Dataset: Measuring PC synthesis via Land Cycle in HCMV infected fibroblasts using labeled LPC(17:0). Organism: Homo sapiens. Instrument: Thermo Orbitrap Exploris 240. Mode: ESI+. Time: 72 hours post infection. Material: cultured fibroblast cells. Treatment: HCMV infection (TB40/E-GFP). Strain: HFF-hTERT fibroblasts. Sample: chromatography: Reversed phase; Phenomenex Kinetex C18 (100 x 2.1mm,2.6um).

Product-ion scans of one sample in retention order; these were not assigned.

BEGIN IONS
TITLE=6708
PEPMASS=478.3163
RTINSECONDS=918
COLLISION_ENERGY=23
57.9774 49
207.8623 43
228.9584 55
228.9710 100
251.7376 60
356.3215 48
END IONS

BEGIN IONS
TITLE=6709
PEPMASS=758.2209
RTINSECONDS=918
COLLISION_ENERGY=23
149.0450 16
221.0847 20
228.9714 6
239.0949 18
281.0509 44
295.1039 8
299.0615 100
299.0815 7
308.9061 5
341.0175 10
355.0697 47
359.0286 35
415.0365 50
429.0880 64
503.1071 53
511.4753 5
595.4886 4
687.9814 5
758.2212 8
END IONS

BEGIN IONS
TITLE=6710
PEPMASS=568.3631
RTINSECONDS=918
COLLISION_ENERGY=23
92.0177 16
202.0892 32
228.9669 25
239.9650 18
249.2373 17
372.3319 16
483.2708 100
END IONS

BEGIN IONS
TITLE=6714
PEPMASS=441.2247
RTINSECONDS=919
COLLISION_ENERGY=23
441.2244 100
441.2968 3
END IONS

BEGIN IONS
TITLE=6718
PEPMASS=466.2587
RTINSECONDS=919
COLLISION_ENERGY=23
53.9184 99
89.1108 97
91.9713 100
310.0337 93
336.1710 97
370.4496 95
END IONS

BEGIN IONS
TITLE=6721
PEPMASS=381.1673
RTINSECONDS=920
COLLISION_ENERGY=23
122.9388 1
381.1669 100
END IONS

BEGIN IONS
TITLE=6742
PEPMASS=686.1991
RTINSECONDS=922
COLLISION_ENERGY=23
73.0468 7
178.8260 7
221.0847 15
225.0434 14
239.0953 12
343.0155 8
355.0691 30
356.0696 10
357.0682 30
359.0286 26
360.0292 20
361.0268 19
429.0883 42
430.0894 36
431.0873 100
512.5967 9
643.5926 12
686.2030 24
END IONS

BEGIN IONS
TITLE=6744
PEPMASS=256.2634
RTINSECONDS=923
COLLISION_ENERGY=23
256.1856 1
256.2631 100
END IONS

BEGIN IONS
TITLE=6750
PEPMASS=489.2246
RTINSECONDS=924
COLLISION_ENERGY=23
202.0780 3
228.9605 1
377.1893 1
433.2517 1
489.2252 100
END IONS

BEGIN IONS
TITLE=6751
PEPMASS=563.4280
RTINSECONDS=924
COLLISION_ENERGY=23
202.0776 2
563.4279 100
END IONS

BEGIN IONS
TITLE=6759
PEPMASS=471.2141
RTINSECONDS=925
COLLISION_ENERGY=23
81.0279 2
124.8706 2
151.0243 2
187.8817 2
195.9797 1
202.0776 11
219.1234 2
228.9676 3
237.1337 5
266.8644 2
346.9348 2
405.3218 6
471.2145 100
END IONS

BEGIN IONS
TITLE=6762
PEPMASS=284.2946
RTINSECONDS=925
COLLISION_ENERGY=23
202.0780 1
284.2947 100
END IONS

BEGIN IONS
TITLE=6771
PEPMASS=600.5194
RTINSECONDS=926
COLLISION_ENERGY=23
78.0267 76
157.9744 69
228.9660 100
255.2011 79
387.0109 69
END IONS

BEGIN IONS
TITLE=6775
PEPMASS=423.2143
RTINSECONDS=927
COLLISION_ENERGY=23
56.0417 1
70.9815 1
143.1280 1
245.7755 1
338.1358 1
369.1675 1
423.2138 100
END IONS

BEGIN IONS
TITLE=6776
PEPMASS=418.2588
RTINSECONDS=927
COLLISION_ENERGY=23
201.0308 95
228.9722 100
261.2569 94
274.8897 83
END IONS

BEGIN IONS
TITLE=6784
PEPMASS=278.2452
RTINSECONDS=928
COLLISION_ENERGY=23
50.8097 14
56.7088 11
71.1489 13
73.7771 11
91.2647 11
91.3662 13
97.2326 12
111.4731 12
117.8879 11
146.6417 13
207.7009 12
278.2454 100
END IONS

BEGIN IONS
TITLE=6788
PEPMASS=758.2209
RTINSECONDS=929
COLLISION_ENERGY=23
102.8884 5
116.9817 4
149.0451 11
167.0553 8
184.0737 7
221.0845 26
225.0434 12
228.9672 6
239.0952 13
281.0507 49
295.1033 12
299.0615 100
301.7452 4
335.2922 4
341.0185 20
355.0699 44
359.0286 33
415.0367 42
429.0884 55
466.2726 4
503.1066 46
734.3849 4
END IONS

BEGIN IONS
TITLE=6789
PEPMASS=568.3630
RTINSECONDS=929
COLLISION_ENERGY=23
64.0940 19
93.0560 16
107.9668 25
202.0893 30
209.1176 23
228.9696 18
332.2657 17
385.7831 16
483.2725 100
END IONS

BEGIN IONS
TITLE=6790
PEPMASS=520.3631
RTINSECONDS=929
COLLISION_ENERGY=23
87.9491 45
111.1312 48
195.0816 52
202.0893 100
357.3202 46
489.9218 49
END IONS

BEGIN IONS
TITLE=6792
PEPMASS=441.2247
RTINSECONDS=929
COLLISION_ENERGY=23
441.2241 100
441.2972 4
END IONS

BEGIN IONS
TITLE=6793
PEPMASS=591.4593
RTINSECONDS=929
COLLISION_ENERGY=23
228.9608 1
591.4584 100
END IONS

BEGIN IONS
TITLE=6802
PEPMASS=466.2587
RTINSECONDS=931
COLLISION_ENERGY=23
55.0139 88
102.1112 88
131.0459 83
200.9884 80
228.9664 78
271.8672 78
310.6808 76
381.1693 100
391.4270 78
397.8755 67
END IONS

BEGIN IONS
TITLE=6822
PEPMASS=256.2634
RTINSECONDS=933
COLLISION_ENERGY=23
256.2631 100
END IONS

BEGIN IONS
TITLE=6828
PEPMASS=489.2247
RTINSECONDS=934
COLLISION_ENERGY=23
377.1866 1
433.2498 1
489.2246 100
END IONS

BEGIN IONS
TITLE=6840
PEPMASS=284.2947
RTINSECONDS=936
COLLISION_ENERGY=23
284.2944 100
END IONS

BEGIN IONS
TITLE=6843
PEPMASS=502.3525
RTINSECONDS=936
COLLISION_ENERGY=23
57.0334 43
147.9576 37
281.0518 66
281.0986 38
299.0633 79
383.4149 42
415.0365 100
437.4409 44
END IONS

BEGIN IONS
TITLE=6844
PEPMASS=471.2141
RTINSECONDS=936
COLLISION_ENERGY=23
89.0136 1
237.1340 3
325.0099 2
394.8912 1
405.3213 4
471.2141 100
END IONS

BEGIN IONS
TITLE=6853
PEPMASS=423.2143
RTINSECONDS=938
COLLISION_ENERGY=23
89.0596 1
98.1369 1
118.9162 1
119.9154 1
133.0861 1
228.9689 1
276.0011 1
354.3162 1
423.2138 100
END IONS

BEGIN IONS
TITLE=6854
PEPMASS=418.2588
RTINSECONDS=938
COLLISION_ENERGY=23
84.0075 100
84.0109 85
98.9022 79
105.9833 84
121.0623 89
138.0845 92
165.0363 83
298.7813 99
357.2237 79
395.7197 92
418.2598 96
END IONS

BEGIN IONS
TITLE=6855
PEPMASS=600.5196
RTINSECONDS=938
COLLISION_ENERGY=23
65.8931 49
133.0861 51
134.0996 60
168.1562 47
186.0111 54
228.9615 100
228.9741 65
285.9900 56
514.8458 53
END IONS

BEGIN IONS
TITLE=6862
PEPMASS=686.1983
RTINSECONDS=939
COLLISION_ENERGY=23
73.0467 9
100.1316 7
143.0930 7
202.0777 32
203.0811 8
221.0844 14
239.0956 12
269.1232 7
341.0185 7
342.0182 11
355.0714 36
356.0703 17
357.0677 30
359.0280 12
360.0287 12
361.0284 20
429.0897 37
430.0890 34
431.0868 100
491.0561 8
624.4094 8
655.8930 8
686.2008 21
END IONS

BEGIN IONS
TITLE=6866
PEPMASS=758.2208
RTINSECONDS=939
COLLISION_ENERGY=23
149.0451 9
167.0563 10
202.0781 17
221.0843 21
225.0435 13
228.9674 4
239.0954 14
257.9264 4
281.0509 46
282.2073 4
295.1035 9
299.0617 100
299.0818 6
341.0187 16
355.0703 34
359.0281 28
415.0371 44
429.0887 54
503.1084 57
563.0711 4
566.7449 4
758.2250 8
END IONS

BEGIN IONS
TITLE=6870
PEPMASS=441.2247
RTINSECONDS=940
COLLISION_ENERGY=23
202.0779 2
441.2245 100
END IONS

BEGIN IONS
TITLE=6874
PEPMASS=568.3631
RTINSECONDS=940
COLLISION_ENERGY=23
128.1317 11
202.0777 76
233.0619 12
387.1263 13
483.2723 100
546.5551 14
END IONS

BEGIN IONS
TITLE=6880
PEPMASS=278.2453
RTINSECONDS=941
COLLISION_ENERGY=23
53.9511 12
202.0779 76
236.9173 14
278.2456 100
END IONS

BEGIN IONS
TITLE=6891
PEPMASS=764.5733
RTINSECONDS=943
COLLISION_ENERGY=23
85.1014 5
102.1277 100
202.0891 6
214.7713 3
228.9628 4
279.8279 3
327.9414 3
443.9496 2
551.3297 3
605.8889 3
607.3920 16
663.4530 26
END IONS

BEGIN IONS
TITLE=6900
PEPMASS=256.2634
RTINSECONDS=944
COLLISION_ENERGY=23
256.2631 100
END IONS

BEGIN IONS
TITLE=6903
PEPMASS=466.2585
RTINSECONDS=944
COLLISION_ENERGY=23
64.0212 72
113.0224 68
143.0793 71
228.9624 100
END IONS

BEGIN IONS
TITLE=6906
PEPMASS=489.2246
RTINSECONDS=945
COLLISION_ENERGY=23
228.9648 1
377.1888 2
418.9962 1
433.2516 2
489.2249 100
END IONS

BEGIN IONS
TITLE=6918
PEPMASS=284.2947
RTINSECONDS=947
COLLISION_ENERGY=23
284.2945 100
END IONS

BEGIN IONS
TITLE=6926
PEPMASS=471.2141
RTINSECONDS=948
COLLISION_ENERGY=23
99.8991 1
118.0297 1
228.9659 3
237.1336 4
405.3226 2
471.2141 100
END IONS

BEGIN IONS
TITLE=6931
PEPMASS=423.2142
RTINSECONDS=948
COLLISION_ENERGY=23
66.9313 1
93.9041 1
133.0857 1
228.9643 1
285.0573 1
343.8051 1
423.2140 100
END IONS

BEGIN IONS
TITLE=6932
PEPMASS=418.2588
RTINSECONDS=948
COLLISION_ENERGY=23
58.0340 47
77.0789 47
135.0800 50
202.0893 100
228.9666 86
261.0466 49
271.9072 44
308.8197 49
358.1581 44
407.4545 45
END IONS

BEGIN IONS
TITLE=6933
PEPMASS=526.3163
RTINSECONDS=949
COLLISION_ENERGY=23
88.8890 7
107.9669 19
246.0431 7
258.8423 7
312.9376 7
369.9787 6
441.2240 100
END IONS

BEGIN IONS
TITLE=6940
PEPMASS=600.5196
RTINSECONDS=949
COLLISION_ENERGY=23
89.0271 58
133.0858 100
347.3362 59
399.9451 68
END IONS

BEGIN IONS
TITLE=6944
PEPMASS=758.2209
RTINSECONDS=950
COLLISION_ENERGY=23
148.1111 4
149.0452 11
167.0556 10
202.0892 7
210.9287 4
221.0842 19
225.0432 10
239.0953 16
281.0507 57
295.1017 9
299.0615 100
325.7286 4
341.0174 19
355.0699 37
359.0284 32
415.0364 46
429.0885 55
432.5181 4
503.1069 53
538.9958 4
665.9874 4
758.2170 9
END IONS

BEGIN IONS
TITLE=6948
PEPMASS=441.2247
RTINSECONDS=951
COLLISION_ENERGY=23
441.2245 100
441.2982 3
END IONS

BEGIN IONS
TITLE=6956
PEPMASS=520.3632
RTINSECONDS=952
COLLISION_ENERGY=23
55.5416 91
57.1124 83
59.1069 91
64.5272 90
73.8078 83
75.6069 81
228.9616 100
END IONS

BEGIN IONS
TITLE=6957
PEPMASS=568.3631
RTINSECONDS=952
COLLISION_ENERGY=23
101.1005 14
104.8792 15
107.1450 13
228.9637 16
346.4290 12
412.8753 13
483.2717 100
END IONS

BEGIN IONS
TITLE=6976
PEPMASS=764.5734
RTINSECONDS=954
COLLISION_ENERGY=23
85.1014 5
102.1277 100
106.9081 3
110.1039 3
184.0744 4
191.0544 3
203.0851 3
347.7639 3
383.3434 3
464.4229 3
491.3733 5
551.3270 4
607.3881 17
663.4533 29
END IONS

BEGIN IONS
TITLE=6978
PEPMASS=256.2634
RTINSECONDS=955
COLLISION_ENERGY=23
202.0778 1
256.2634 100
END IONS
